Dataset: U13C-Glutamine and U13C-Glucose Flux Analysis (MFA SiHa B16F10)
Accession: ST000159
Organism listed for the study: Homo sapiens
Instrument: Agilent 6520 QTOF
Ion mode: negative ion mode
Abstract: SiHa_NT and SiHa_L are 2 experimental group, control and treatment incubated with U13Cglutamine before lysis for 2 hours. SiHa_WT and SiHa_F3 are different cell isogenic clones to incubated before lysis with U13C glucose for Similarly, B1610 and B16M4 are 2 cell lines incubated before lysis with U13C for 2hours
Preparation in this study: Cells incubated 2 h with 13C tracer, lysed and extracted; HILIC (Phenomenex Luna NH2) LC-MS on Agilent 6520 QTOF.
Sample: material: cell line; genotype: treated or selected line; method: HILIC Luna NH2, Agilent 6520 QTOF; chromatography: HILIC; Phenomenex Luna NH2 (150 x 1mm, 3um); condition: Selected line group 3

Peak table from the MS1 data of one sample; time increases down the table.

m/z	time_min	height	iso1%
281.020	8.40	1.8e3	-
776.553	8.40	1.0e3	-
169.061	8.40	1.0e3	-
214.142	8.44	3.0e3	-
286.100	8.44	1.2e3	-
248.040	8.47	1.2e3	-
259.093	8.49	2.0e3	-
157.118	8.50	1.6e3	-
215.052	8.50	1.5e3	-
417.071	8.50	1.3e3	-
745.539	8.50	1.1e3	-
140.030	8.52	1.2e3	-
327.037	8.54	1.4e3	-
825.549	8.55	1.3e3	64
327.029	8.60	1.9e3	-
183.962	8.60	1.5e3	-
290.065	8.60	1.1e3	-
792.562	8.62	1.1e3	-
248.045	8.64	1.8e3	-
637.207	8.64	1.6e3	-
222.039	8.64	1.0e3	-
176.038	8.65	2.5e3	-
183.960	8.65	1.7e3	-
177.035	8.65	1.1e3	-
445.217	8.67	1.3e3	-
209.063	8.67	1.0e3	-
211.069	8.67	1.0e3	-
821.567	8.69	2.6e3	-
574.492	8.69	2.0e3	40
804.599	8.70	1.4e3	57
316.062	8.70	1.2e3	-
391.119	8.70	1.2e3	-
275.103	8.70	1.0e3	-
684.597	8.72	1.2e3	-
327.025	8.75	2.8e3	21
822.563	8.75	2.2e3	57
289.061	8.75	1.5e3	-
778.558	8.75	1.4e3	63
465.162	8.75	1.3e3	-
330.924	8.75	1.2e3	-
124.996	8.77	3.0e3	-
444.132	8.79	1.6e3	-
792.556	8.82	1.2e3	-
292.067	8.82	1.1e3	-
250.038	8.82	1.0e3	-
232.919	8.84	1.5e3	-
402.132	8.84	1.0e3	-
636.209	8.85	1.4e3	-
263.054	8.87	1.6e3	-
754.548	8.89	1.4e3	-
797.553	8.89	1.3e3	-
750.542	8.90	2.7e3	-
800.543	8.92	2.8e3	49
330.081	8.94	1.8e3	-
120.043	8.94	1.7e3	-
245.094	8.94	1.4e3	-
880.023	8.94	1.2e3	-
220.053	8.94	1.1e3	-
768.550	8.95	2.2e3	-
341.031	8.95	1.3e3	-
390.125	8.95	1.1e3	-
231.131	8.97	2.4e3	-
306.068	8.97	1.2e3	-
445.211	8.97	1.1e3	-
635.207	8.99	3.2e3	-
290.061	8.99	1.5e3	-
846.582	8.99	1.4e3	-
232.917	8.99	1.2e3	-
519.108	9.00	2.5e3	45
316.059	9.00	1.4e3	-
236.080	9.02	1.7e3	-
793.570	9.02	1.0e3	-
204.063	9.04	2.2e3	-
751.545	9.04	1.8e3	39
178.006	9.04	1.4e3	-
769.552	9.04	1.3e3	-
703.534	9.04	1.2e3	44
176.006	9.05	3.7e3	-
330.088	9.05	2.0e3	-
124.999	9.05	1.6e3	-
445.203	9.05	1.4e3	-
777.555	9.05	1.1e3	-
215.033	9.07	1.8e3	-
312.903	9.07	1.2e3	-
271.149	9.09	1.1e3	-
776.552	9.12	2.1e3	-
129.052	9.12	1.3e3	-
176.038	9.15	1.7e3	-
391.114	9.15	1.2e3	43
332.082	9.17	2.3e3	-
793.577	9.17	1.3e3	-
339.031	9.19	3.0e3	-
236.084	9.19	2.0e3	-
405.143	9.19	1.5e3	-
728.547	9.19	1.1e3	-
636.210	9.20	1.6e3	-
300.030	9.20	1.2e3	-
373.122	9.20	1.1e3	-
234.077	9.22	2.7e3	-
369.239	9.22	2.2e3	-
